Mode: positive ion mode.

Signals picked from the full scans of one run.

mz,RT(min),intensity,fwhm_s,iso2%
385.916,0.72,8.4e1,3,-
269.948,0.72,8.3e1,3,-
672.819,0.72,7.6e1,3,-
643.860,0.72,7.1e1,3,-
270.946,0.72,7.0e1,3,-
110.267,0.72,6.9e1,3,-
671.823,0.72,6.9e1,4,-
444.868,0.72,6.6e1,4,-
226.989,0.72,6.0e1,3,-
133.000,0.72,5.9e1,4,-
682.802,0.72,5.6e1,3,-
110.314,0.72,5.2e1,3,-
458.847,0.72,5.0e1,3,-
153.954,0.72,4.4e1,4,-
784.791,0.72,4.1e1,3,-
115.989,0.72,3.5e1,4,-
628.844,0.72,3.5e1,3,-
400.900,0.73,1.2e2,4,-
413.873,0.73,1.0e2,3,-
412.918,0.73,1.0e2,3,-
328.894,0.73,8.5e1,4,-
267.927,0.73,8.0e1,4,-
100.026,0.73,8.0e1,4,-
524.894,0.73,7.7e1,4,-
399.895,0.73,6.3e1,3,-
466.855,0.73,5.2e1,3,-
572.819,0.73,5.0e1,3,-
512.869,0.73,4.7e1,3,-
452.882,0.73,4.7e1,3,-
416.872,0.73,4.7e1,3,-
255.938,0.73,4.4e1,4,-
264.930,0.73,3.8e1,3,-
105.965,0.73,3.8e1,4,-
900.775,0.73,3.5e1,3,-
123.043,0.74,9.2e1,4,-
514.871,0.74,3.8e1,3,-
231.991,0.79,9.4e1,3,-
1374.291,0.79,7.7e1,2,-
133.063,0.84,1.2e2,3,-
139.916,0.84,1.1e2,2,-
642.945,0.84,6.7e1,4,-
174.896,0.85,1.4e2,4,-
167.025,0.85,1.2e2,4,-
104.359,0.85,8.4e1,2,-
104.403,0.85,4.1e1,2,-
214.061,0.85,1.4e2,4,-
105.113,0.85,1.1e2,4,-
102.055,0.85,1.0e2,4,-
713.101,0.85,6.6e1,3,-
604.999,0.88,6.3e1,5,-
564.206,0.89,9.3e1,2,-
219.027,0.89,7.6e1,4,-
180.071,0.91,1.3e2,3,-
276.116,0.91,6.9e1,3,-
427.092,0.92,8.4e1,4,-
563.055,0.92,8.1e1,6,-
203.150,0.92,7.0e1,3,-
184.028,0.93,9.3e1,2,-
377.045,0.93,8.6e1,3,-
806.100,0.93,7.6e1,2,-
713.082,0.93,7.0e1,2,-
758.106,0.93,5.8e1,3,-
1184.154,0.93,4.8e1,3,-
774.065,0.94,1.4e2,3,-
346.077,0.94,1.4e2,5,-
424.029,0.94,1.4e2,2,-
651.224,0.94,1.3e2,3,-
325.109,0.94,1.2e2,3,-
491.153,0.94,1.0e2,3,-
463.986,0.94,1.0e2,3,-
598.135,0.94,9.8e1,2,-
127.040,0.94,9.4e1,4,-
436.132,0.94,8.0e1,4,-
145.051,0.94,7.8e1,4,-
652.219,0.94,7.3e1,3,-
556.083,0.94,7.2e1,3,-
958.096,0.94,6.7e1,5,-
966.123,0.94,5.6e1,3,-
143.035,0.94,5.2e1,5,-
637.208,0.94,3.6e1,3,-
436.126,0.95,7.4e1,3,-
475.163,0.95,7.3e1,4,-
303.029,0.95,6.6e1,4,-
548.048,0.95,5.0e1,5,-
163.064,0.95,4.8e1,3,-
501.940,0.96,7.5e1,4,-
131.053,0.96,6.2e1,4,-
564.056,0.96,5.9e1,4,-
247.044,0.96,4.0e1,7,-
500.955,0.96,3.9e1,4,-
162.077,0.96,3.5e1,3,-
332.129,0.97,4.3e1,7,-
548.058,0.97,3.5e1,4,-
460.194,0.98,6.5e1,3,-
189.039,0.98,6.5e1,19,-
230.993,1.00,5.0e1,5,-
774.071,1.02,4.8e1,7,-
637.996,1.05,5.4e1,7,-
230.989,1.05,5.0e1,4,-
430.954,1.06,6.3e1,6,-
